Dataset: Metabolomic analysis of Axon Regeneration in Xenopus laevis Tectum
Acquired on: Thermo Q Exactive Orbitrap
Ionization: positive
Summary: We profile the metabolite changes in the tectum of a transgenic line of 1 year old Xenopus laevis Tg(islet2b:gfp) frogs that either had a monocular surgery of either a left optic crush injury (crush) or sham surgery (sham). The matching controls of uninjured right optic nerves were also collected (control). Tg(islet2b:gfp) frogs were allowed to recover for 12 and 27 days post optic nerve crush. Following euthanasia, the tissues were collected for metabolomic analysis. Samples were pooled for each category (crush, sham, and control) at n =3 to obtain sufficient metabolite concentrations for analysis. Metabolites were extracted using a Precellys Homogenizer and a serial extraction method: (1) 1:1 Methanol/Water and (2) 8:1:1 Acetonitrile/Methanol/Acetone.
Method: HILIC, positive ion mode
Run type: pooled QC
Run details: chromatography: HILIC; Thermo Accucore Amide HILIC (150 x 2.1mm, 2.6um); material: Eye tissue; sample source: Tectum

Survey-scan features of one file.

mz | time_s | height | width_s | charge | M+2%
631.2980 | 108 | 7.0e4 | 10 | 1 | -
340.3193 | 108 | 6.8e4 | 9 | - | -
188.1636 | 108 | 6.7e4 | 8 | - | -
483.2462 | 108 | 6.7e4 | 14 | - | -
641.3630 | 108 | 6.6e4 | 10 | 1 | -
587.2720 | 108 | 6.4e4 | 11 | - | -
553.3110 | 108 | 6.0e4 | 11 | 1 | -
330.3137 | 108 | 5.7e4 | 6 | - | -
174.1481 | 108 | 5.5e4 | 9 | - | -
509.2851 | 108 | 5.5e4 | 9 | - | -
356.3141 | 108 | 5.3e4 | 8 | - | -
122.0961 | 108 | 5.1e4 | 6 | - | -
193.1804 | 108 | 4.9e4 | 9 | - | -
169.1327 | 108 | 4.8e4 | 6 | - | -
302.2829 | 108 | 4.7e4 | 9 | - | -
655.3984 | 108 | 4.5e4 | 19 | - | -
678.4757 | 108 | 4.5e4 | 19 | - | -
342.2106 | 108 | 4.4e4 | 17 | - | -
752.5123 | 108 | 4.2e4 | 21 | - | -
719.3497 | 108 | 4.2e4 | 9 | - | -
722.5017 | 108 | 4.2e4 | 19 | - | -
543.2459 | 108 | 4.1e4 | 12 | - | -
386.2366 | 108 | 4.1e4 | 13 | - | -
148.1325 | 108 | 4.0e4 | 9 | - | -
327.1993 | 108 | 4.0e4 | 6 | - | -
441.4111 | 108 | 3.8e4 | 27 | - | -
272.2933 | 108 | 3.8e4 | 10 | - | -
119.0851 | 108 | 3.7e4 | 11 | - | -
609.3066 | 108 | 3.6e4 | 14 | - | -
183.1484 | 108 | 3.5e4 | 6 | - | -
123.9711 | 108 | 3.4e4 | 8 | - | -
145.1329 | 108 | 3.3e4 | 8 | - | -
186.1844 | 108 | 3.3e4 | 16 | - | -
116.1431 | 108 | 3.3e4 | 9 | - | -
230.2468 | 108 | 3.2e4 | 13 | - | -
143.1173 | 108 | 3.2e4 | 8 | - | -
611.3527 | 108 | 3.2e4 | 9 | - | -
709.4894 | 108 | 2.9e4 | 14 | - | -
276.2676 | 108 | 2.7e4 | 16 | - | -
200.2364 | 108 | 2.6e4 | 6 | - | -
370.3661 | 108 | 2.6e4 | 17 | - | -
91.0534 | 108 | 2.5e4 | 10 | - | -
242.2466 | 108 | 2.5e4 | 13 | - | -
796.5384 | 108 | 2.5e4 | 19 | - | -
766.5281 | 108 | 2.4e4 | 14 | - | -
162.1269 | 108 | 2.4e4 | 8 | - | -
133.0755 | 109 | 4.0e5 | 6 | - | -
273.1658 | 109 | 3.6e5 | 6 | 1 | -
318.2907 | 109 | 3.6e5 | 11 | 1 | 28
198.0968 | 109 | 3.4e5 | 6 | - | -
118.0860 | 109 | 3.3e5 | 6 | - | -
154.1332 | 109 | 3.2e5 | 6 | - | -
346.3087 | 109 | 3.2e5 | 11 | 1 | -
324.1497 | 109 | 2.8e5 | 11 | - | -
127.1225 | 109 | 2.7e5 | 6 | - | -
239.1477 | 109 | 2.6e5 | 6 | - | -
111.0915 | 109 | 2.5e5 | 11 | - | -
195.1218 | 109 | 2.5e5 | 6 | - | -
212.1483 | 109 | 2.4e5 | 7 | 1 | -
240.1793 | 109 | 2.1e5 | 6 | 1 | -
331.2076 | 109 | 2.0e5 | 18 | 1 | -
532.3820 | 109 | 1.8e5 | 19 | - | -
620.4341 | 109 | 1.6e5 | 19 | - | -
328.2314 | 109 | 1.6e5 | 14 | 1 | 56
352.1807 | 109 | 1.6e5 | 12 | 1 | -
130.1586 | 109 | 1.5e5 | 11 | - | -
566.3430 | 109 | 1.5e5 | 19 | - | -
196.2052 | 109 | 1.5e5 | 12 | 1 | -
462.3475 | 109 | 1.4e5 | 10 | 1 | 31
488.3558 | 109 | 1.4e5 | 20 | 1 | -
182.1896 | 109 | 1.4e5 | 19 | - | -
348.3244 | 109 | 1.4e5 | 13 | 1 | -
251.1840 | 109 | 1.3e5 | 6 | - | -
326.3765 | 109 | 1.3e5 | 10 | 1 | -
155.1284 | 109 | 1.3e5 | 6 | - | -
208.1170 | 109 | 1.2e5 | 6 | - | -
522.3170 | 109 | 1.2e5 | 20 | 1 | 30
301.2036 | 109 | 1.1e5 | 15 | - | -
314.3038 | 109 | 1.1e5 | 13 | 1 | -
132.0027 | 109 | 1.0e5 | 7 | - | -
220.0893 | 109 | 1.0e5 | 6 | - | -
337.1448 | 109 | 1.0e5 | 14 | 1 | -
215.1244 | 109 | 9.7e4 | 6 | - | -
123.0549 | 109 | 9.6e4 | 6 | - | -
368.4234 | 109 | 9.5e4 | 14 | - | -
313.3198 | 109 | 9.2e4 | 13 | 1 | -
129.1018 | 109 | 9.0e4 | 6 | - | -
202.1792 | 109 | 8.9e4 | 7 | - | -
233.0774 | 109 | 8.7e4 | 6 | - | -
372.2575 | 109 | 8.4e4 | 14 | - | -
285.2888 | 109 | 8.3e4 | 13 | - | -
301.0736 | 109 | 8.2e4 | 8 | - | -
444.3298 | 109 | 8.2e4 | 20 | - | -
183.1848 | 109 | 8.0e4 | 11 | - | -
158.1532 | 109 | 7.9e4 | 6 | - | -
271.2732 | 109 | 7.9e4 | 14 | - | -
312.2881 | 109 | 7.6e4 | 10 | - | -
139.0496 | 109 | 7.5e4 | 11 | - | -
313.1970 | 109 | 7.4e4 | 12 | - | -
173.0777 | 109 | 7.2e4 | 5 | - | -
648.3772 | 109 | 7.0e4 | 16 | - | -
604.3512 | 109 | 6.9e4 | 18 | - | -
299.3045 | 109 | 6.8e4 | 14 | - | -
119.1176 | 109 | 6.7e4 | 9 | - | -
449.2851 | 109 | 6.6e4 | 13 | - | -
258.2779 | 109 | 6.6e4 | 14 | - | -
268.2106 | 109 | 6.5e4 | 11 | - | -
478.2909 | 109 | 6.4e4 | 24 | - | -
366.2904 | 109 | 6.3e4 | 13 | - | -
338.2591 | 109 | 6.3e4 | 10 | - | -
222.1690 | 109 | 6.3e4 | 9 | - | -
270.3141 | 109 | 6.2e4 | 10 | - | -
173.1065 | 109 | 6.1e4 | 6 | - | -
195.1483 | 109 | 5.9e4 | 10 | - | -
114.1275 | 109 | 5.9e4 | 12 | - | -
590.4236 | 109 | 5.7e4 | 19 | 1 | -
140.0676 | 109 | 5.4e4 | 10 | - | -
312.3610 | 109 | 5.3e4 | 12 | - | -
634.4496 | 109 | 5.3e4 | 26 | - | -
171.1484 | 109 | 5.1e4 | 6 | - | -
368.3504 | 109 | 4.9e4 | 11 | - | -
150.1271 | 109 | 4.9e4 | 9 | - | -
255.1554 | 109 | 4.8e4 | 6 | - | -
168.0647 | 109 | 4.7e4 | 7 | - | -
285.3268 | 109 | 4.7e4 | 12 | - | -
309.2253 | 109 | 4.5e4 | 11 | - | -
141.1016 | 109 | 4.5e4 | 8 | - | -
179.0629 | 109 | 4.5e4 | 8 | - | -
296.2419 | 109 | 4.4e4 | 11 | - | -
228.2312 | 109 | 4.4e4 | 9 | - | -
190.0854 | 109 | 4.3e4 | 12 | - | -
303.1400 | 109 | 4.2e4 | 10 | - | -
502.3714 | 109 | 4.0e4 | 14 | - | -
117.1020 | 109 | 4.0e4 | 11 | - | -
398.2394 | 109 | 4.0e4 | 9 | - | -
165.1379 | 109 | 3.8e4 | 6 | - | -
136.1115 | 109 | 3.7e4 | 15 | - | -
400.3040 | 109 | 3.7e4 | 20 | - | -
371.0905 | 109 | 3.7e4 | 14 | - | -
272.2570 | 109 | 3.7e4 | 7 | - | -
169.1691 | 109 | 3.6e4 | 9 | - | -
172.1687 | 109 | 3.6e4 | 14 | - | -
376.3556 | 109 | 3.6e4 | 14 | - | -
347.1659 | 109 | 3.5e4 | 14 | - | -
434.2649 | 109 | 3.4e4 | 17 | - | -
391.1917 | 109 | 3.4e4 | 14 | - | -
259.1140 | 109 | 3.3e4 | 11 | - | -
405.2591 | 109 | 3.2e4 | 12 | - | -
200.1999 | 109 | 3.1e4 | 10 | - | -
331.1712 | 109 | 3.1e4 | 11 | - | -
71.0819 | 109 | 3.1e4 | 14 | - | -
384.2938 | 109 | 3.1e4 | 25 | - | -
156.0414 | 109 | 3.1e4 | 11 | - | -
328.1375 | 109 | 3.1e4 | 10 | - | -
439.2201 | 109 | 3.0e4 | 12 | - | -
462.2399 | 109 | 3.0e4 | 18 | - | -
653.3325 | 109 | 3.0e4 | 13 | - | -
586.2888 | 109 | 3.0e4 | 15 | - | -
458.3453 | 109 | 2.9e4 | 13 | - | -
430.2628 | 109 | 2.9e4 | 28 | - | -
434.2837 | 109 | 2.9e4 | 26 | - | -
159.1122 | 109 | 2.8e4 | 10 | - | -
387.0853 | 109 | 2.6e4 | 12 | - | -
280.1896 | 109 | 2.6e4 | 14 | - | -
550.6260 | 109 | 2.5e4 | 20 | - | -
340.3921 | 109 | 2.5e4 | 10 | - | -
206.1015 | 109 | 2.4e4 | 24 | - | -
289.1607 | 109 | 2.4e4 | 14 | - | -
90.9768 | 110 | 1.6e5 | 7 | - | -
107.9667 | 110 | 8.5e4 | 12 | - | -
568.3399 | 110 | 5.1e4 | 19 | - | -
172.9790 | 110 | 5.0e4 | 9 | - | -
108.0806 | 110 | 3.3e4 | 11 | - | -
158.9633 | 110 | 3.3e4 | 9 | - | -
123.9404 | 110 | 3.2e4 | 9 | - | -
95.0605 | 113 | 4.0e5 | 4 | - | -
525.2859 | 113 | 3.4e5 | 14 | 1 | -
87.1000 | 113 | 3.3e5 | 4 | - | -
103.0947 | 113 | 1.7e5 | 4 | - | -
97.0761 | 113 | 1.1e5 | 8 | - | -
104.1087 | 113 | 8.8e4 | 8 | - | -
101.1074 | 113 | 6.3e4 | 13 | - | -
105.1040 | 113 | 6.2e4 | 6 | - | -
685.3890 | 113 | 4.9e4 | 10 | - | -
94.0652 | 113 | 4.7e4 | 8 | - | -
504.3356 | 113 | 4.3e4 | 19 | - | -
474.2891 | 113 | 3.7e4 | 14 | - | -
284.3186 | 113 | 3.7e4 | 9 | - | -
729.4152 | 113 | 2.6e4 | 16 | - | -
85.0763 | 113 | 2.5e4 | 17 | - | -
81.0450 | 114 | 2.2e5 | 13 | - | -
610.3690 | 114 | 1.5e5 | 34 | - | -
69.0452 | 114 | 1.4e5 | 7 | - | -
106.0457 | 114 | 1.3e5 | 4 | - | -
664.4601 | 114 | 1.1e5 | 19 | - | -
585.2856 | 114 | 1.1e5 | 10 | - | -
698.4211 | 114 | 1.1e5 | 19 | - | -
102.0550 | 114 | 9.3e4 | 7 | - | -
389.2492 | 114 | 7.7e4 | 32 | - | -
533.3854 | 114 | 6.8e4 | 19 | - | -
326.2522 | 114 | 6.7e4 | 20 | - | -
742.4470 | 114 | 6.4e4 | 18 | - | -
546.3976 | 114 | 6.0e4 | 19 | 1 | -
675.3239 | 114 | 5.2e4 | 13 | - | -
567.3464 | 114 | 4.9e4 | 37 | - | -
81.9882 | 114 | 4.8e4 | 5 | - | -
90.0915 | 114 | 4.6e4 | 19 | - | -
522.3361 | 114 | 4.0e4 | 14 | - | -
73.0765 | 114 | 3.1e4 | 16 | - | -
528.2758 | 114 | 2.9e4 | 9 | - | -
605.3547 | 114 | 2.6e4 | 18 | - | -
342.1005 | 114 | 2.6e4 | 25 | - | -
679.4793 | 114 | 2.5e4 | 16 | - | -
87.0920 | 117 | 8.8e4 | 6 | - | -
569.3120 | 118 | 2.6e5 | 14 | 1 | -
521.3340 | 118 | 2.2e5 | 19 | - | -
613.3381 | 118 | 1.7e5 | 11 | 1 | -
654.3950 | 118 | 1.4e5 | 19 | - | -
577.4115 | 118 | 5.6e4 | 26 | - | -
612.3659 | 118 | 4.9e4 | 19 | 1 | -
611.3724 | 118 | 4.9e4 | 27 | - | -
665.4636 | 118 | 4.0e4 | 19 | - | -
548.3617 | 118 | 3.2e4 | 16 | - | -
123.0788 | 119 | 2.9e5 | 13 | - | -
282.3143 | 119 | 2.4e5 | 3 | - | -
100.1121 | 119 | 2.4e5 | 3 | - | -
195.1219 | 119 | 2.3e5 | 3 | - | -
251.1841 | 119 | 1.5e5 | 3 | - | -
132.1014 | 119 | 1.4e5 | 3 | - | -
114.1105 | 119 | 8.8e4 | 3 | - | -
155.1439 | 119 | 8.1e4 | 6 | - | -
121.9741 | 119 | 6.7e4 | 3 | - | -
123.0550 | 119 | 6.0e4 | 6 | - | -
309.2256 | 119 | 5.7e4 | 5 | - | -
692.4033 | 119 | 5.2e4 | 13 | 1 | -
291.2149 | 119 | 4.1e4 | 6 | - | -
327.1996 | 119 | 3.2e4 | 4 | - | -
138.1215 | 119 | 2.8e4 | 6 | - | -
240.1795 | 122 | 1.5e5 | 5 | - | -
180.0583 | 122 | 1.3e5 | 4 | - | -
198.0970 | 122 | 1.3e5 | 4 | - | -
208.1172 | 122 | 7.5e4 | 5 | - | -
296.2419 | 122 | 4.0e4 | 5 | - | -
324.1498 | 123 | 2.9e5 | 5 | - | -
79.9901 | 123 | 1.6e5 | 4 | - | -
736.4296 | 123 | 4.7e4 | 4 | - | -
462.2400 | 123 | 3.4e4 | 5 | - | -
657.3640 | 125 | 8.1e4 | 19 | 1 | -
353.1841 | 128 | 5.0e4 | 8 | - | -
215.1245 | 129 | 7.3e4 | 8 | - | -
255.1555 | 129 | 4.7e4 | 8 | - | -
155.1536 | 130 | 3.4e5 | 6 | - | -
273.1659 | 130 | 3.2e5 | 7 | - | -
318.2906 | 130 | 3.1e5 | 7 | 1 | 30
233.2001 | 130 | 2.9e5 | 7 | - | -
282.3142 | 130 | 2.8e5 | 7 | 1 | 12
154.1332 | 130 | 2.5e5 | 7 | - | -
239.1477 | 130 | 2.1e5 | 5 | - | -
195.1218 | 130 | 2.1e5 | 7 | - | -
228.2675 | 130 | 2.0e5 | 7 | - | -
342.3349 | 130 | 1.9e5 | 7 | 1 | -
133.0755 | 130 | 1.8e5 | 7 | - | -
130.1586 | 130 | 1.7e5 | 7 | - | -
203.1745 | 130 | 1.7e5 | 7 | - | -
365.1554 | 130 | 1.7e5 | 7 | 1 | -
141.1380 | 130 | 1.7e5 | 7 | - | -
127.1226 | 130 | 1.7e5 | 7 | - | -
153.1379 | 130 | 1.5e5 | 7 | - | -
251.1841 | 130 | 1.5e5 | 7 | - | -
321.1294 | 130 | 1.4e5 | 7 | - | -
107.9667 | 130 | 1.4e5 | 5 | - | -
409.1813 | 130 | 1.4e5 | 7 | - | -
326.3765 | 130 | 1.2e5 | 7 | - | -
132.1014 | 130 | 1.2e5 | 7 | - | -
453.2073 | 130 | 1.2e5 | 7 | 1 | -
348.3243 | 130 | 1.0e5 | 7 | - | -
318.2776 | 130 | 1.0e5 | 7 | - | -
283.1737 | 130 | 1.0e5 | 5 | - | -
155.1284 | 130 | 9.8e4 | 7 | - | -
497.2333 | 130 | 9.6e4 | 7 | 1 | -
104.9922 | 130 | 9.3e4 | 7 | - | -
277.1035 | 130 | 8.9e4 | 7 | - | -
155.1438 | 130 | 8.9e4 | 7 | - | -
285.2888 | 130 | 8.3e4 | 8 | - | -
258.2779 | 130 | 8.1e4 | 7 | - | -
271.2731 | 130 | 7.7e4 | 8 | - | -
585.2853 | 130 | 7.3e4 | 7 | - | -
129.1018 | 130 | 7.2e4 | 8 | - | -
629.3114 | 130 | 6.8e4 | 7 | - | -
129.1382 | 130 | 6.7e4 | 7 | - | -
309.2254 | 130 | 6.5e4 | 5 | - | -
312.2880 | 130 | 6.4e4 | 7 | - | -
597.3369 | 130 | 6.0e4 | 7 | 1 | -
195.1483 | 130 | 6.0e4 | 7 | - | -
291.2148 | 130 | 5.8e4 | 5 | - | -
270.2778 | 130 | 5.7e4 | 7 | - | -
296.2932 | 130 | 5.5e4 | 7 | - | -
673.3375 | 130 | 5.1e4 | 7 | 1 | -
641.3630 | 130 | 4.9e4 | 7 | 1 | -
553.3109 | 130 | 4.6e4 | 8 | - | -
587.2720 | 130 | 4.4e4 | 7 | - | -
338.2591 | 130 | 4.3e4 | 8 | - | -
631.2979 | 130 | 4.3e4 | 7 | 1 | -
340.3193 | 130 | 4.3e4 | 8 | - | -
312.3609 | 130 | 4.2e4 | 7 | - | -
233.0775 | 130 | 3.9e4 | 7 | - | -
543.2460 | 130 | 3.6e4 | 7 | - | -
108.0807 | 130 | 3.5e4 | 10 | - | -
193.1804 | 130 | 3.4e4 | 6 | - | -
509.2850 | 130 | 3.4e4 | 8 | - | -
174.1481 | 130 | 3.3e4 | 7 | - | -
675.3235 | 130 | 3.2e4 | 7 | - | -
172.9790 | 130 | 3.2e4 | 8 | - | -
368.3504 | 130 | 3.1e4 | 7 | - | -
371.0905 | 130 | 2.8e4 | 7 | - | -
719.3500 | 130 | 2.7e4 | 8 | - | -
169.1691 | 130 | 2.6e4 | 6 | - | -
302.2829 | 130 | 2.5e4 | 8 | - | -
172.1687 | 130 | 2.4e4 | 8 | - | -
87.1000 | 132 | 3.0e5 | 9 | - | -
118.1224 | 132 | 3.0e5 | 8 | - | -
111.0915 | 132 | 2.5e5 | 8 | - | -
103.0947 | 132 | 1.7e5 | 7 | - | -
90.9768 | 132 | 1.3e5 | 7 | - | -
80.9482 | 132 | 6.8e4 | 10 | - | -
105.1039 | 132 | 6.0e4 | 8 | - | -
119.1176 | 132 | 5.1e4 | 8 | - | -
86.0952 | 132 | 3.8e4 | 8 | - | -
685.3890 | 132 | 3.4e4 | 7 | - | -
717.3637 | 132 | 2.5e4 | 7 | - | -
701.3900 | 135 | 3.9e4 | 12 | - | -
119.0851 | 136 | 5.5e4 | 4 | - | -
146.9798 | 138 | 1.1e5 | 17 | - | -
180.0583 | 139 | 3.4e5 | 13 | - | -
144.9816 | 139 | 3.0e5 | 12 | - | -
328.2316 | 139 | 2.7e5 | 11 | - | -
414.1461 | 139 | 2.4e5 | 13 | 1 | -
215.1246 | 139 | 2.2e5 | 14 | - | -
137.0584 | 139 | 2.0e5 | 13 | - | -
463.3511 | 139 | 1.6e5 | 10 | - | -
353.1843 | 139 | 1.5e5 | 11 | - | -
464.3450 | 139 | 1.5e5 | 11 | - | -
119.0852 | 139 | 1.4e5 | 5 | - | -
139.0497 | 139 | 1.4e5 | 11 | - | -
698.4210 | 139 | 1.2e5 | 14 | - | -
257.1778 | 139 | 1.1e5 | 13 | - | -
350.3251 | 139 | 9.9e4 | 30 | - | -
74.0962 | 139 | 8.9e4 | 13 | - | -
393.2843 | 139 | 8.9e4 | 11 | - | -
136.0586 | 139 | 8.8e4 | 16 | - | -
255.1557 | 139 | 8.4e4 | 13 | - | -
190.0855 | 139 | 8.3e4 | 14 | - | -
578.9033 | 139 | 7.8e4 | 11 | - | -
330.2260 | 139 | 7.5e4 | 13 | - | -
440.4081 | 139 | 6.6e4 | 14 | - | -
461.2707 | 139 | 6.3e4 | 9 | - | -
251.2037 | 139 | 6.2e4 | 38 | - | -
648.3776 | 139 | 6.2e4 | 24 | - | -
554.9033 | 139 | 6.1e4 | 9 | - | -
81.0437 | 139 | 5.8e4 | 13 | - | -
483.1635 | 139 | 5.3e4 | 11 | - | -
196.1074 | 139 | 4.8e4 | 8 | - | -
130.0972 | 139 | 4.8e4 | 3 | - | -
430.2418 | 139 | 4.7e4 | 9 | - | -
328.1378 | 139 | 4.5e4 | 3 | - | -
220.1172 | 139 | 4.5e4 | 23 | - | -
100.0758 | 139 | 4.3e4 | 9 | - | -
462.2401 | 139 | 3.0e4 | 10 | - | -
700.4178 | 139 | 2.9e4 | 7 | - | -
389.1760 | 139 | 2.6e4 | 8 | - | -
122.0810 | 140 | 1.9e5 | 29 | - | -
656.3918 | 140 | 5.2e4 | 13 | - | -
560.3254 | 140 | 3.8e4 | 8 | - | -
294.2263 | 140 | 3.4e4 | 4 | - | -
149.0817 | 142 | 1.3e5 | 104 | - | -
164.0912 | 142 | 7.2e4 | 54 | - | -
157.1330 | 142 | 3.4e4 | 17 | - | -
388.3921 | 143 | 3.7e5 | 13 | 1 | -
566.3432 | 143 | 2.2e5 | 11 | 1 | 35
610.3694 | 143 | 2.2e5 | 11 | 1 | 34
284.3383 | 143 | 2.2e5 | 12 | - | -
522.3173 | 143 | 2.1e5 | 13 | - | -
263.0878 | 143 | 2.0e5 | 11 | - | -
342.3353 | 143 | 2.0e5 | 8 | - | -
284.3212 | 143 | 1.9e5 | 8 | - | -
654.3952 | 143 | 1.5e5 | 13 | - | -
73.0765 | 143 | 1.4e5 | 11 | - | -
337.1450 | 143 | 1.4e5 | 21 | - | -
477.3081 | 143 | 1.3e5 | 16 | - | -
521.3342 | 143 | 1.2e5 | 13 | - | -
536.6107 | 143 | 1.0e5 | 13 | 1 | -
372.2576 | 143 | 1.0e5 | 15 | - | -
780.4559 | 143 | 1.0e5 | 14 | - | -
277.1128 | 143 | 9.8e4 | 9 | - | -
121.9742 | 143 | 9.0e4 | 23 | - | -
277.1038 | 143 | 7.8e4 | 17 | - | -
301.0740 | 143 | 7.7e4 | 14 | - | -
481.2599 | 143 | 7.3e4 | 11 | - | -
284.3185 | 143 | 7.2e4 | 9 | - | -
116.0817 | 143 | 5.7e4 | 17 | - | -
